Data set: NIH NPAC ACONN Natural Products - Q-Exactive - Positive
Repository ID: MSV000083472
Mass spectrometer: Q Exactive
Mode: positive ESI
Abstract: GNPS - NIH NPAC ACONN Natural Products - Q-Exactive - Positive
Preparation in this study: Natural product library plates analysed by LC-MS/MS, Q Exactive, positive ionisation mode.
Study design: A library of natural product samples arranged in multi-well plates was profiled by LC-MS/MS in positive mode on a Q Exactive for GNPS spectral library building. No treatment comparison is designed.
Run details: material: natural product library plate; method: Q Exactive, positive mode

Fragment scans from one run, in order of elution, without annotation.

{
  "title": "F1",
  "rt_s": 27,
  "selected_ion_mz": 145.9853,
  "peakList": [[61.011, 0.17], [62.019, 1.00], [62.990, 0.22], [63.022, 0.07], [64.015, 0.20], [78.014, 0.32], [79.021, 0.61], [81.017, 0.13], [86.004, 0.07], [90.948, 0.06], [107.000, 0.33], [114.986, 0.15], [115.984, 0.21], [116.005, 0.67], [123.991, 0.11], [124.990, 0.18], [134.920, 0.25], [136.914, 0.07]]
}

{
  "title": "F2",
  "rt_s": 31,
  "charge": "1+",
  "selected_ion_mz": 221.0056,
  "peakList": [[55.018, 0.03], [61.011, 0.06], [79.021, 0.03], [91.054, 0.02], [123.080, 0.03], [142.991, 0.02], [145.979, 0.02], [151.075, 0.14], [159.007, 0.07], [160.952, 0.03], [161.002, 0.97], [167.070, 0.03], [175.075, 0.03], [179.070, 1.00], [184.019, 0.03], [193.085, 0.04], [205.982, 0.19], [221.006, 0.87]]
}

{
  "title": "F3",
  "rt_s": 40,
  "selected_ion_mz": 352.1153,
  "peakList": [[214.144, 0.05], [352.115, 1.00]]
}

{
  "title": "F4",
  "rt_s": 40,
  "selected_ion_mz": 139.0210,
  "peakList": [[56.965, 0.03], [61.011, 0.03], [76.998, 0.10], [79.021, 0.04], [86.004, 0.27], [87.001, 0.02], [88.000, 0.08], [95.009, 0.06], [97.005, 0.03], [97.995, 0.04], [107.000, 0.44], [108.996, 0.07], [109.015, 0.03], [116.005, 1.00], [117.002, 0.03], [118.001, 0.13], [120.001, 0.06], [125.010, 0.07]]
}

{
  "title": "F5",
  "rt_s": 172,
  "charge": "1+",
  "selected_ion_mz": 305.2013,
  "peakList": [[221.107, 0.75], [235.123, 0.05], [236.131, 0.15], [305.201, 1.00]]
}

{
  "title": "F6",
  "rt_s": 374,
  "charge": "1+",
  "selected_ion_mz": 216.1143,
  "peakList": [[145.101, 0.02], [157.026, 0.03], [158.073, 0.02], [171.081, 0.02], [173.096, 0.14], [187.112, 0.03], [201.091, 0.45], [216.114, 1.00]]
}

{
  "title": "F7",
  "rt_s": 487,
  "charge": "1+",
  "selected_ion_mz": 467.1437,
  "peakList": [[62.982, 1.00], [86.958, 0.05], [90.870, 0.05], [183.116, 0.05], [319.093, 0.08], [385.140, 0.06], [425.134, 0.07], [427.150, 0.20], [449.133, 0.58], [467.147, 0.07]]
}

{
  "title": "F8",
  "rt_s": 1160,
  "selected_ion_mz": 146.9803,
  "peakList": [[64.928, 0.15], [97.008, 0.06], [105.954, 0.08], [122.019, 0.04], [123.964, 0.68], [124.015, 1.00], [142.025, 0.15], [146.980, 0.03]]
}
